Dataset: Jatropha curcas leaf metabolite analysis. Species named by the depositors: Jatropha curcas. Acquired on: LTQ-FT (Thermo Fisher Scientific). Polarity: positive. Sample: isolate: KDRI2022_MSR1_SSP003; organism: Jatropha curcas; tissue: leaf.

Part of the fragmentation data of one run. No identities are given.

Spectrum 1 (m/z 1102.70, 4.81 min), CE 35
{1084.53, 50%}, {1074.63, 6%},
{1044.49, 33%}, {971.54, 8%},
{923.29, 4%}, {893.33, 7%},
{892.32, 10%}, {875.47, 5%},
{818.39, 3%}, {779.46, 4%},
{746.37, 3%}, {713.81, 4%},
{666.42, 100%}, {665.34, 88%},
{648.37, 16%}, {647.30, 20%},
{638.47, 5%}, {633.33, 4%},
{608.36, 5%}, {607.31, 8%},
{514.21, 12%}, {505.17, 4%},
{487.43, 6%}, {486.36, 26%},
{485.24, 24%}, {391.38, 4%},
{372.17, 5%}, {339.21, 5%}

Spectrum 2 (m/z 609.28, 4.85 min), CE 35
{577.42, 12%}, {448.24, 100%},
{436.17, 15%}, {397.26, 79%},
{368.19, 8%}, {365.25, 9%},
{236.09, 6%}, {195.10, 13%},
{174.16, 3%}

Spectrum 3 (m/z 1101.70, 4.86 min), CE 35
{1083.58, 28%}, {1043.50, 14%},
{970.56, 4%}, {892.41, 5%},
{891.47, 6%}, {745.17, 4%},
{665.37, 100%}, {647.28, 30%},
{607.36, 12%}, {504.40, 4%},
{486.47, 5%}, {485.25, 17%},
{339.21, 9%}

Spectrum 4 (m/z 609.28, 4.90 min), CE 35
{592.19, 4%}, {577.25, 19%},
{448.20, 100%}, {436.23, 13%},
{397.29, 73%}, {396.55, 9%},
{368.17, 11%}, {365.22, 11%},
{236.22, 6%}, {195.10, 11%}

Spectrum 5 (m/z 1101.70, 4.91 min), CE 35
{1083.67, 25%}, {1043.44, 15%},
{970.66, 5%}, {892.46, 8%},
{891.37, 5%}, {875.23, 4%},
{834.28, 3%}, {665.32, 100%},
{647.34, 26%}, {632.49, 3%},
{607.34, 12%}, {486.11, 5%},
{485.27, 10%}, {339.26, 6%}

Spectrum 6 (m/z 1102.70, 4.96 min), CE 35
{1084.63, 44%}, {1044.46, 23%},
{1043.54, 9%}, {989.39, 5%},
{893.26, 7%}, {892.23, 10%},
{875.69, 3%}, {835.30, 5%},
{779.45, 3%}, {746.44, 15%},
{666.41, 100%}, {665.29, 78%},
{648.42, 18%}, {647.57, 26%},
{633.01, 4%}, {617.09, 6%},
{608.37, 7%}, {607.27, 7%},
{536.99, 4%}, {514.13, 9%},
{504.37, 7%}, {486.22, 12%},
{485.31, 19%}, {456.05, 3%},
{437.41, 4%}, {392.61, 4%},
{391.44, 3%}, {339.30, 5%}

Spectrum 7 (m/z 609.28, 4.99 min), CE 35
{577.27, 20%}, {448.22, 100%},
{436.17, 14%}, {397.19, 82%},
{368.16, 8%}, {365.21, 10%},
{236.26, 6%}, {195.13, 12%}

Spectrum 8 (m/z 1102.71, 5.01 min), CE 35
{1084.57, 39%}, {1044.46, 22%},
{989.51, 3%}, {893.37, 5%},
{892.40, 10%}, {860.57, 4%},
{745.54, 4%}, {666.37, 100%},
{665.24, 53%}, {648.23, 23%},
{647.18, 16%}, {637.52, 3%},
{619.40, 4%}, {608.33, 9%},
{607.26, 5%}, {579.61, 6%},
{537.38, 6%}, {504.35, 5%},
{486.34, 15%}, {485.29, 13%},
{391.32, 5%}

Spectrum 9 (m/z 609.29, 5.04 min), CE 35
{591.23, 3%}, {577.26, 25%},
{448.23, 100%}, {436.29, 14%},
{434.33, 3%}, {397.26, 92%},
{396.43, 7%}, {395.25, 3%},
{368.18, 10%}, {365.22, 14%},
{236.24, 7%}, {195.09, 13%}

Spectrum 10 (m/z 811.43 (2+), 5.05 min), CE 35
{1222.58, 7%}, {1221.58, 4%},
{1166.53, 4%}, {1165.56, 14%},
{1164.50, 12%}, {1066.50, 6%},
{1065.50, 6%}, {995.46, 4%},
{994.62, 4%}, {802.09, 5%},
{794.49, 3%}, {793.71, 8%},
{792.88, 3%}, {788.57, 17%},
{787.85, 5%}, {737.47, 26%},
{736.67, 100%}, {728.03, 7%},
{723.51, 3%}, {722.75, 14%},
{681.06, 9%}, {680.18, 53%},
{666.50, 11%}, {665.82, 6%}

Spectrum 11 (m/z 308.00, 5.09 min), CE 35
{280.01, 100%}, {265.97, 51%},
{245.13, 12%}, {244.05, 85%},
{209.08, 8%}, {208.10, 8%},
{202.02, 28%}, {174.92, 8%}

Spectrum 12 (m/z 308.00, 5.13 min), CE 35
{280.01, 100%}, {265.98, 54%},
{245.04, 12%}, {244.05, 89%},
{209.14, 9%}, {208.08, 7%},
{202.09, 28%}, {180.05, 3%},
{175.05, 9%}

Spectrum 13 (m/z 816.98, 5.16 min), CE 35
{621.16, 3%}, {619.09, 5%},
{535.99, 7%}, {535.02, 3%},
{534.01, 14%}, {531.99, 4%},
{459.51, 5%}, {457.43, 13%},
{455.28, 3%}, {441.97, 45%},
{440.99, 16%}, {439.98, 100%},
{439.13, 15%}, {438.00, 31%},
{348.02, 7%}, {345.95, 16%},
{343.99, 9%}, {244.21, 4%},
{242.12, 6%}

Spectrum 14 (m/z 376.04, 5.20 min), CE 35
{307.97, 100%}

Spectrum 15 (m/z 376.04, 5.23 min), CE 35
{307.97, 100%}

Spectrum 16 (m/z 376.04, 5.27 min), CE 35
{307.97, 100%}

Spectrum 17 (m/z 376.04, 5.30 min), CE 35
{307.99, 100%}

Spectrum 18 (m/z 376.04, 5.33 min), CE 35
{307.99, 100%}

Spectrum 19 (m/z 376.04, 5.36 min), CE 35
{307.97, 100%}

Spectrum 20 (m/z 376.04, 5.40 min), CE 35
{307.96, 100%}

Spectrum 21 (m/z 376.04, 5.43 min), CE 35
{307.98, 100%}

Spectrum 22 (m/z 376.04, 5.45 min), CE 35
{307.98, 100%}

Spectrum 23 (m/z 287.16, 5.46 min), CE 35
{271.26, 15%}, {269.18, 21%},
{251.14, 18%}, {243.13, 44%},
{241.35, 51%}, {225.07, 23%},
{223.30, 25%}, {219.00, 54%},
{212.90, 46%}, {187.24, 32%},
{185.21, 7%}, {162.93, 38%},
{150.95, 100%}, {145.05, 27%},
{138.52, 7%}, {124.93, 19%},
{116.84, 26%}, {87.23, 7%},
{85.87, 32%}

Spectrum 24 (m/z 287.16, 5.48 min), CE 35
{278.29, 10%}, {274.66, 14%},
{269.47, 8%}, {251.24, 6%},
{243.19, 16%}, {241.17, 5%},
{225.10, 24%}, {224.27, 8%},
{219.15, 7%}, {212.86, 100%},
{202.89, 12%}, {161.30, 6%},
{151.01, 35%}, {125.19, 8%},
{87.22, 5%}

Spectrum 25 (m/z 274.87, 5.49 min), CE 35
{206.90, 54%}, {190.89, 100%},
{122.92, 32%}

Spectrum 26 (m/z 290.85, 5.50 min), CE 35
{206.85, 100%}

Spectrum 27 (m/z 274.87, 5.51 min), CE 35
{206.88, 56%}, {190.92, 100%},
{122.91, 32%}

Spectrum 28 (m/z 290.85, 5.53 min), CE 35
{206.94, 100%}

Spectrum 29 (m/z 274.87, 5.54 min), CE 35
{206.92, 58%}, {190.90, 100%},
{122.99, 32%}

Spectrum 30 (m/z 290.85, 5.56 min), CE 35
{206.87, 100%}
